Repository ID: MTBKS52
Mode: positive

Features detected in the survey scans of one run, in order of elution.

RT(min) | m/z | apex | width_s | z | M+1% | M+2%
13.43 | 541.179 | 1.4e1 | 6 | - | - | -
13.44 | 536.180 | 7.1e0 | 4 | - | - | -
13.44 | 272.889 | 6.1e0 | 4 | - | - | -
13.44 | 183.959 | 3.2e0 | 4 | - | - | -
13.45 | 447.256 | 3.1e1 | 5 | - | - | -
13.45 | 539.198 | 3.0e1 | 7 | - | - | -
13.45 | 128.957 | 1.4e1 | 4 | - | - | -
13.45 | 271.097 | 8.1e0 | 6 | - | - | -
13.46 | 223.991 | 3.0e1 | 2 | - | - | -
13.46 | 117.961 | 1.4e1 | 6 | - | - | -
13.46 | 125.969 | 1.1e1 | 4 | - | - | -
13.46 | 282.905 | 7.8e0 | 4 | - | - | -
13.46 | 108.022 | 4.8e0 | 4 | - | - | -
13.47 | 466.256 | 1.3e1 | 5 | - | - | -
13.47 | 354.932 | 8.1e0 | 5 | - | - | -
13.47 | 111.723 | 3.0e0 | 4 | - | - | -
13.47 | 473.290 | 3.0e0 | 4 | - | - | -
13.48 | 196.003 | 7.1e0 | 5 | - | - | -
13.48 | 102.089 | 5.8e0 | 5 | - | - | -
13.49 | 243.890 | 3.2e1 | 5 | - | - | -
13.49 | 102.133 | 1.5e1 | 6 | - | - | -
13.49 | 686.121 | 4.1e0 | 4 | - | - | -
13.49 | 240.890 | 3.0e0 | 5 | - | - | -
13.50 | 140.991 | 2.9e1 | 7 | - | - | -
13.50 | 578.184 | 6.1e0 | 5 | - | - | -
13.50 | 113.523 | 4.1e0 | 5 | - | - | -
13.50 | 657.616 | 3.0e0 | 4 | - | - | -
13.50 | 161.970 | 4.1e0 | 7 | - | - | -
13.51 | 290.610 | 8.1e0 | 5 | - | - | -
13.51 | 100.956 | 8.1e0 | 4 | - | - | -
13.52 | 158.968 | 3.1e1 | 10 | - | - | -
13.52 | 114.019 | 1.0e1 | 10 | - | - | -
13.53 | 145.958 | 2.4e1 | 5 | - | - | -
13.53 | 270.605 | 6.1e0 | 5 | - | - | -
13.54 | 270.095 | 1.9e1 | 5 | - | - | -
13.54 | 417.241 | 9.1e0 | 4 | - | - | -
13.54 | 313.905 | 6.1e0 | 6 | - | - | -
13.54 | 147.971 | 4.1e0 | 5 | - | - | -
13.54 | 295.883 | 3.0e0 | 3 | - | - | -
13.54 | 547.191 | 2.0e0 | 4 | - | - | -
13.55 | 125.979 | 6.1e0 | 4 | - | - | -
13.55 | 126.968 | 6.1e0 | 3 | - | - | -
13.55 | 112.683 | 3.0e0 | 5 | - | - | -
13.56 | 109.969 | 5.1e0 | 7 | - | - | -
13.56 | 111.910 | 5.1e0 | 3 | - | - | -
13.56 | 215.907 | 3.0e0 | 5 | - | - | -
13.56 | 447.257 | 3.5e1 | 6 | - | - | -
13.56 | 223.993 | 3.3e1 | 6 | - | - | -
13.57 | 110.972 | 4.1e0 | 4 | - | - | -
13.58 | 144.981 | 8.5e0 | 5 | - | - | -
13.58 | 130.964 | 8.5e0 | 3 | - | - | -
13.59 | 140.960 | 1.2e1 | 7 | - | - | -
13.59 | 113.516 | 5.1e0 | 4 | - | - | -
13.60 | 524.515 | 5.1e0 | 3 | - | - | -
13.60 | 188.981 | 4.1e0 | 4 | - | - | -
13.60 | 108.961 | 4.1e0 | 4 | - | - | -
13.61 | 487.402 | 7.1e0 | 6 | - | - | -
13.61 | 108.019 | 4.1e0 | 7 | - | - | -
13.61 | 102.129 | 7.1e0 | 4 | - | - | -
13.61 | 178.992 | 6.6e0 | 3 | - | - | -
13.61 | 169.977 | 4.4e0 | 4 | - | - | -
13.62 | 536.191 | 8.4e0 | 8 | - | - | -
13.62 | 125.963 | 7.1e0 | 8 | - | - | -
13.64 | 354.934 | 8.1e0 | 4 | - | - | -
13.64 | 164.001 | 5.1e0 | 4 | - | - | -
13.65 | 137.972 | 1.5e1 | 4 | - | - | -
13.65 | 101.507 | 1.2e1 | 6 | - | - | -
13.65 | 101.009 | 1.1e1 | 10 | - | - | -
13.65 | 110.920 | 2.6e0 | 5 | - | - | -
13.66 | 112.518 | 3.1e1 | 31 | - | - | -
13.66 | 102.126 | 1.2e1 | 2 | - | - | -
13.66 | 102.033 | 4.1e0 | 8 | - | - | -
13.67 | 167.993 | 6.1e0 | 4 | - | - | -
13.67 | 158.963 | 2.3e1 | 9 | - | - | -
13.67 | 592.603 | 3.0e0 | 3 | - | - | -
13.68 | 113.964 | 2.1e1 | 16 | - | - | -
13.68 | 185.984 | 4.1e0 | 3 | - | - | -
13.69 | 284.911 | 1.7e1 | 9 | - | - | -
13.69 | 117.956 | 8.5e0 | 4 | - | - | -
13.69 | 178.996 | 8.1e0 | 5 | - | - | -
13.70 | 302.982 | 1.2e1 | 4 | - | - | -
13.70 | 313.261 | 7.1e0 | 3 | - | - | -
13.71 | 141.956 | 2.9e1 | 5 | - | - | -
13.71 | 117.977 | 5.1e0 | 4 | - | - | -
13.72 | 496.425 | 4.1e0 | 5 | - | - | -
13.72 | 293.887 | 4.1e0 | 3 | - | - | -
13.73 | 113.969 | 1.5e1 | 7 | - | - | -
13.73 | 137.965 | 8.2e0 | 3 | - | - | -
13.73 | 751.504 | 5.1e0 | 6 | - | - | -
13.73 | 110.976 | 4.1e0 | 5 | - | - | -
13.74 | 100.015 | 2.1e1 | 5 | - | - | -
13.75 | 167.994 | 7.1e0 | 4 | - | - | -
13.76 | 241.885 | 2.7e1 | 6 | - | - | -
13.76 | 223.991 | 2.3e1 | 4 | - | - | -
13.76 | 505.258 | 1.8e1 | 6 | - | - | -
13.78 | 158.966 | 2.8e1 | 10 | - | - | -
13.79 | 100.954 | 1.0e1 | 4 | - | - | -
13.79 | 158.010 | 6.1e0 | 6 | - | - | -
13.79 | 108.022 | 5.1e0 | 6 | - | - | -
13.80 | 140.999 | 3.4e1 | 5 | - | - | -
13.80 | 125.969 | 6.8e0 | 2 | - | - | -
13.80 | 834.641 | 4.1e0 | 3 | - | - | -
13.81 | 101.072 | 2.0e1 | 6 | - | - | -
13.81 | 102.129 | 1.1e1 | 8 | - | - | -
13.82 | 145.961 | 2.2e1 | 8 | - | - | -
13.82 | 128.957 | 1.0e1 | 5 | - | - | -
13.83 | 114.021 | 1.2e1 | 4 | - | - | -
13.83 | 751.536 | 8.1e0 | 5 | - | - | -
13.83 | 125.973 | 1.2e1 | 4 | - | - | -
13.83 | 473.364 | 4.1e0 | 4 | - | - | -
13.84 | 186.977 | 3.6e1 | 6 | - | - | -
13.84 | 539.191 | 7.0e0 | 5 | - | - | -
13.84 | 564.557 | 2.0e0 | 5 | - | - | -
13.85 | 338.347 | 6.4e0 | 5 | - | - | -
13.85 | 628.595 | 3.0e0 | 5 | - | - | -
13.87 | 746.569 | 1.1e1 | 4 | - | - | -
13.88 | 100.320 | 3.0e0 | 5 | - | - | -
13.89 | 142.987 | 2.0e1 | 6 | - | - | -
13.89 | 102.125 | 1.0e1 | 4 | - | - | -
13.89 | 100.013 | 2.4e1 | 11 | - | - | -
13.89 | 113.965 | 1.9e1 | 14 | - | - | -
13.89 | 165.990 | 1.9e1 | 22 | - | - | -
13.90 | 101.075 | 2.0e1 | 5 | - | - | -
13.91 | 113.016 | 3.2e1 | 9 | - | - | -
13.91 | 286.907 | 1.2e1 | 6 | - | - | -
13.92 | 114.022 | 1.3e1 | 4 | - | - | -
13.93 | 223.996 | 2.7e1 | 6 | - | - | -
13.93 | 138.981 | 1.4e1 | 5 | - | - | -
13.93 | 274.849 | 6.1e0 | 5 | - | - | -
13.94 | 145.960 | 2.2e1 | 4 | - | - | -
13.94 | 113.525 | 3.0e0 | 2 | - | - | -
13.94 | 634.618 | 3.0e0 | 3 | - | - | -
13.94 | 670.650 | 2.0e0 | 3 | - | - | -
13.94 | 125.971 | 1.0e1 | 3 | - | - | -
13.94 | 554.458 | 3.0e0 | 4 | - | - | -
13.97 | 144.986 | 1.5e1 | 3 | - | - | -
13.97 | 149.979 | 5.1e0 | 5 | - | - | -
13.97 | 795.553 | 5.1e0 | 5 | - | - | -
13.98 | 141.990 | 3.5e1 | 5 | - | - | -
13.98 | 672.559 | 3.0e0 | 4 | - | - | -
13.99 | 137.964 | 1.2e1 | 3 | - | - | -
13.99 | 128.955 | 9.1e0 | 4 | - | - | -
13.99 | 464.424 | 3.0e0 | 4 | - | - | -
14.00 | 100.016 | 1.3e1 | 4 | - | - | -
14.01 | 158.968 | 2.6e1 | 4 | - | - | -
14.01 | 101.509 | 1.2e1 | 3 | - | - | -
14.01 | 215.893 | 6.1e0 | 6 | - | - | -
14.02 | 101.074 | 2.4e1 | 4 | - | - | -
14.02 | 399.328 | 7.1e0 | 4 | - | - | -
14.03 | 245.881 | 1.6e1 | 5 | - | - | -
14.04 | 138.972 | 1.1e1 | 4 | - | - | -
14.04 | 417.245 | 5.5e0 | 3 | - | - | -
14.05 | 110.018 | 2.6e1 | 7 | - | - | -
14.05 | 391.815 | 4.6e0 | 6 | - | - | -
14.05 | 241.891 | 2.7e1 | 12 | - | - | -
14.05 | 245.886 | 2.1e1 | 10 | - | - | -
14.05 | 746.577 | 1.0e1 | 7 | - | - | -
14.05 | 102.510 | 6.1e0 | 5 | - | - | -
14.05 | 110.947 | 4.1e0 | 5 | - | - | -
14.06 | 100.958 | 9.1e0 | 6 | - | - | -
14.06 | 578.545 | 3.0e0 | 5 | - | - | -
14.07 | 464.429 | 6.1e0 | 4 | - | - | -
14.08 | 272.886 | 6.1e0 | 4 | - | - | -
14.10 | 182.195 | 7.1e0 | 7 | - | - | -
14.10 | 115.966 | 3.1e1 | 23 | - | - | -
14.10 | 180.005 | 5.1e0 | 4 | - | - | -
14.10 | 293.914 | 4.1e0 | 5 | - | - | -
14.11 | 125.970 | 9.5e0 | 6 | - | - | -
14.12 | 140.962 | 1.4e1 | 5 | - | - | -
14.12 | 100.015 | 1.3e1 | 3 | - | - | -
14.12 | 101.964 | 7.8e0 | 4 | - | - | -
14.13 | 167.984 | 5.1e0 | 4 | - | - | -
14.14 | 101.072 | 1.9e1 | 14 | - | - | -
14.14 | 137.971 | 1.1e1 | 5 | - | - | -
14.14 | 290.615 | 8.1e0 | 7 | - | - | -
14.14 | 102.132 | 6.1e0 | 6 | - | - | -
14.14 | 534.509 | 4.1e0 | 4 | - | - | -
14.14 | 109.517 | 4.1e0 | 5 | - | - | -
14.15 | 284.920 | 2.2e1 | 7 | - | - | -
14.15 | 145.960 | 2.1e1 | 5 | - | - | -
14.15 | 101.011 | 1.2e1 | 11 | - | - | -
14.15 | 114.019 | 1.2e1 | 6 | - | - | -
14.15 | 466.433 | 9.7e0 | 7 | - | - | -
14.16 | 378.357 | 6.1e0 | 6 | - | - | -
14.16 | 113.521 | 7.1e0 | 5 | - | - | -
14.16 | 161.975 | 6.1e0 | 5 | - | - | -
14.16 | 271.598 | 5.1e0 | 4 | - | - | -
14.17 | 399.303 | 8.1e0 | 5 | - | - | -
14.17 | 117.959 | 8.1e0 | 3 | - | - | -
14.17 | 246.891 | 7.3e0 | 4 | - | - | -
14.18 | 539.192 | 2.5e1 | 4 | - | - | -
14.19 | 141.986 | 3.5e1 | 5 | - | - | -
14.19 | 158.969 | 2.4e1 | 5 | - | - | -
14.19 | 149.028 | 7.3e0 | 6 | - | - | -
14.20 | 112.519 | 3.2e1 | 5 | - | - | -
14.20 | 102.136 | 6.2e0 | 2 | - | - | -
14.20 | 449.269 | 4.1e0 | 7 | - | - | -
14.21 | 531.399 | 8.1e0 | 6 | - | - | -
14.21 | 590.577 | 5.1e0 | 5 | - | - | -
14.21 | 182.211 | 3.0e0 | 4 | - | - | -
